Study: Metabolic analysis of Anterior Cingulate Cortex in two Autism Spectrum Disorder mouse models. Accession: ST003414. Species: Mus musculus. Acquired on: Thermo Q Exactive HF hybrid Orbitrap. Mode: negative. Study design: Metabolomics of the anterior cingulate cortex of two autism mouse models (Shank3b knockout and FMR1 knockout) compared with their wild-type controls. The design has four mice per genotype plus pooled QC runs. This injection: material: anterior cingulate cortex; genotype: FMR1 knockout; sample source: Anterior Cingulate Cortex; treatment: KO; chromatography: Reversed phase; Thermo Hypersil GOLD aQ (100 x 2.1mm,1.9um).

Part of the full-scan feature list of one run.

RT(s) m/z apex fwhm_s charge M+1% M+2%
956 718.5413 4.2e5 13 1 41 -
956 779.5653 2.6e5 13 - - -
956 732.5575 2.6e5 14 - - -
956 890.5761 1.2e5 16 - - -
956 431.2191 1.2e5 36 - - -
957 878.5946 1.4e5 9 1 59 -
958 687.4047 8.9e5 79 - - -
958 908.6061 5.2e5 9 1 61 19
961 857.5218 1.9e5 14 1 49 -
963 336.3280 7.4e5 6 1 19 -
963 666.3978 1.5e5 16 - - -
963 783.4031 1.2e5 14 - - -
964 757.3348 7.2e5 22 1 54 32
964 818.5206 2.6e5 12 - - -
964 725.3082 1.9e5 16 1 50 -
964 698.4234 1.5e5 27 - - -
964 457.2346 1.1e5 35 - - -
965 465.3078 2.5e5 25 - - -
965 837.5990 2.1e5 17 - - -
965 856.6097 2.0e5 21 1 50 -
965 913.6189 2.0e5 22 - - -
965 723.4189 1.6e5 15 1 63 -
965 765.3257 1.2e5 82 1 49 -
965 635.4577 1.2e5 36 - - -
965 297.0480 1.2e5 48 - - -
965 833.6405 1.2e5 26 - - -
966 758.5727 6.1e5 16 1 55 13
966 561.4208 4.6e5 30 - - -
966 900.5985 3.6e5 18 1 54 -
966 932.5877 3.1e5 23 1 53 -
966 891.5284 3.0e5 20 1 33 -
966 916.5941 2.8e5 18 - - -
966 755.4864 2.4e5 22 - - -
966 232.0050 1.8e5 50 - - -
966 591.4135 1.8e5 18 - - -
966 663.3582 1.8e5 22 - - -
966 149.0094 1.6e5 42 - - -
966 868.5731 1.5e5 12 1 69 -
966 441.2172 1.5e5 17 - - -
966 679.4086 1.4e5 17 - - -
966 1433.0640 1.3e5 10 1 85 -
966 635.4224 1.2e5 26 1 65 -
966 667.3945 1.2e5 33 - - -
966 124.0119 1.0e5 48 - - -
967 699.4989 9.7e5 15 1 43 -
967 744.5571 8.9e5 14 1 46 14
967 699.3662 6.6e5 56 - - -
967 794.5489 6.5e5 19 1 60 40
967 204.6482 6.4e5 14 2 13 -
967 732.4957 3.4e5 12 1 42 -
967 204.8992 3.2e5 13 - - -
967 665.3949 3.1e5 15 - - -
967 853.5970 3.1e5 23 - - -
967 653.4134 3.0e5 25 - - -
967 550.4043 2.7e5 33 - - -
967 728.5262 2.4e5 14 1 42 -
967 204.6544 2.3e5 13 - - -
967 671.3883 2.2e5 12 1 56 45
967 621.4427 2.2e5 36 1 42 -
967 182.9791 2.2e5 43 - - -
967 819.5238 2.1e5 10 - - -
967 989.5401 2.0e5 81 - - -
967 501.1843 1.9e5 41 - - -
967 865.6143 1.8e5 18 - - -
967 259.9998 1.7e5 86 - - -
967 714.3805 1.6e5 18 - - -
967 392.2353 1.5e5 26 - - -
967 739.3964 1.5e5 17 1 67 -
967 695.4675 1.4e5 11 - - -
967 771.4832 1.4e5 23 1 55 -
967 759.3884 1.4e5 22 1 69 -
967 995.5549 1.3e5 12 1 62 -
967 201.9580 1.3e5 20 - - -
967 322.1956 1.1e5 64 - - -
967 819.1583 1.1e5 12 - - -
968 223.0288 5.0e5 37 - - -
968 700.4216 3.3e5 41 1 44 -
968 697.4224 3.3e5 19 - - -
968 688.3760 1.4e5 14 1 66 -
968 485.2255 1.1e5 18 - - -
968 204.9054 1.1e5 13 - - -
969 593.4109 7.1e5 17 1 45 -
969 890.5255 4.6e5 22 - - -
969 661.3597 3.0e5 21 1 56 -
969 379.2155 2.8e5 41 - - -
969 168.9635 2.4e5 58 - - -
969 562.4233 2.2e5 24 1 36 -
969 200.9896 2.0e5 52 - - -
969 604.4315 2.0e5 41 - - -
969 415.1824 1.9e5 23 - - -
969 773.6181 1.9e5 28 - - -
969 687.3526 1.3e5 79 - - -
969 972.5848 1.2e5 29 1 60 -
970 851.5955 8.7e5 20 1 68 -
970 108.9966 5.0e5 78 - - -
970 911.6166 4.6e5 24 1 73 -
970 606.4303 3.3e5 28 - - -
970 911.5624 2.6e5 29 1 75 41
970 239.0602 2.4e5 30 - - -
970 165.0414 1.8e5 28 - - -
970 215.0054 1.5e5 20 - - -
970 394.2337 1.5e5 26 - - -
970 797.5524 1.4e5 17 - - -
970 313.0792 1.4e5 27 - - -
970 917.5945 1.3e5 17 - - -
970 838.6428 1.2e5 21 - - -
970 619.4448 1.2e5 25 - - -
970 757.4424 1.1e5 23 - - -
970 151.8571 1.1e5 73 - - -
970 994.5539 1.1e5 14 - - -
971 487.1689 6.0e5 74 1 38 18
971 699.4198 5.9e5 42 - - -
971 700.3675 3.6e5 39 1 62 20
971 874.4722 2.9e5 8 1 63 -
971 654.4151 1.6e5 31 - - -
971 701.5078 1.6e5 15 - - -
971 706.6362 1.5e5 12 1 40 -
971 646.6150 1.3e5 12 1 45 -
971 796.6336 1.3e5 12 - - -
972 713.3789 2.2e5 28 - - -
972 925.5777 1.2e5 20 1 65 49
972 605.4286 6.7e5 37 - - -
972 349.2242 4.0e5 37 1 21 -
972 167.0193 2.0e5 100 - - -
972 971.5824 1.3e5 29 - - -
973 778.5794 5.4e5 16 1 53 14
973 990.5423 1.9e5 53 1 71 -
973 274.9723 1.8e5 84 - - -
973 883.5359 1.4e5 12 - - -
973 771.3507 1.2e5 31 - - -
973 649.4366 1.1e5 40 - - -
973 174.9345 1.1e5 63 - - -
973 985.5487 1.0e5 41 - - -
975 824.6640 1.7e5 11 1 63 -
975 610.4013 1.2e5 44 - - -
976 325.3119 1.4e5 10 - - -
976 855.6009 1.3e5 16 - - -
976 844.5660 1.3e5 10 1 58 -
976 756.4894 1.0e5 22 - - -
977 181.0350 2.6e5 86 - - -
977 863.6224 2.3e5 17 - - -
977 841.5806 1.3e5 15 - - -
978 884.6047 8.6e5 12 1 58 20
978 983.5480 1.7e5 40 1 94 -
978 183.0303 1.4e5 91 - - -
978 856.5679 1.1e5 28 1 59 -
979 854.5964 2.9e5 17 - - -
979 115.9233 1.7e5 13 - - -
979 801.9456 1.3e5 7 - - -
980 115.9446 1.4e5 10 - - -
981 862.6191 4.3e5 21 - - -
982 848.6347 3.5e5 18 1 20 -
982 738.5103 3.8e5 7 1 50 -
983 351.3275 2.2e5 8 - - -
983 435.1342 1.4e5 21 - - -
983 115.8994 1.4e5 15 - - -
984 622.5431 5.2e5 7 1 49 -
984 728.5623 4.5e5 10 1 48 14
984 562.5217 3.8e5 7 1 42 -
984 110.9762 1.1e5 84 - - -
985 826.6799 2.0e5 10 1 59 -
985 725.5150 1.2e5 14 - - -
986 689.4783 1.1e5 15 - - -
987 200.8593 1.9e5 24 - - -
988 649.5545 3.9e5 7 1 43 -
989 860.6046 9.6e5 14 1 53 -
989 768.5580 2.7e5 8 1 55 -
989 830.5943 1.8e5 15 1 54 -
989 770.5716 1.4e5 11 1 46 -
989 821.5664 1.0e5 18 - - -
991 865.5056 1.3e6 11 1 57 16
991 880.5731 1.3e5 10 1 58 -
992 343.1410 1.5e5 24 - - -
993 864.5784 8.8e5 12 1 52 20
994 894.6270 2.9e5 13 - - -
994 702.5464 2.5e5 9 1 37 -
994 1090.4824 1.4e5 24 2 155 -
995 339.3275 4.5e5 13 1 26 -
995 841.5051 3.5e5 12 - - -
995 216.8543 2.7e5 20 - - -
995 888.6267 1.9e5 25 1 57 -
995 445.2405 1.3e5 25 - - -
995 444.2440 1.2e5 33 - - -
996 118.9246 5.6e5 27 - - -
996 163.8408 2.5e5 13 - - -
996 895.6306 1.4e5 12 - - -
997 764.5221 2.5e5 7 1 52 27
997 165.8378 2.2e5 14 - - -
997 1091.4873 1.7e5 21 - - -
997 207.9792 1.2e5 91 - - -
997 324.0406 1.1e5 41 - - -
997 488.2511 1.1e5 31 - - -
998 842.5086 1.7e5 13 - - -
998 835.5347 2.9e5 23 - - -
998 1089.9813 1.0e5 18 - - -
999 788.5479 7.8e5 23 - - -
999 838.5634 3.5e5 31 1 49 -
999 916.4738 3.3e5 20 2 92 -
999 885.5530 1.4e5 14 1 47 -
1001 746.5157 1.1e6 8 1 50 15
1001 675.5701 1.5e5 7 - - -
1001 789.5512 3.8e5 25 1 62 -
1002 832.5727 1.9e5 17 1 54 -
1002 1091.9885 1.6e5 23 - - -
1003 365.3432 3.1e5 16 1 30 -
1006 840.5779 2.6e5 10 1 52 17
1008 262.0318 1.3e5 4 - - -
1013 219.0235 1.8e5 2 - - -
1013 204.0907 1.1e6 11 - - -
1013 261.9623 1.6e5 6 - - -
1014 262.1185 1.3e5 2 - - -
1015 203.0944 2.9e5 11 - - -
1015 263.0290 2.9e5 6 - - -
1015 260.9690 1.0e5 5 - - -
1016 218.0923 1.7e5 7 - - -
1016 236.0424 1.6e5 4 - - -
1017 261.9632 1.8e5 2 - - -
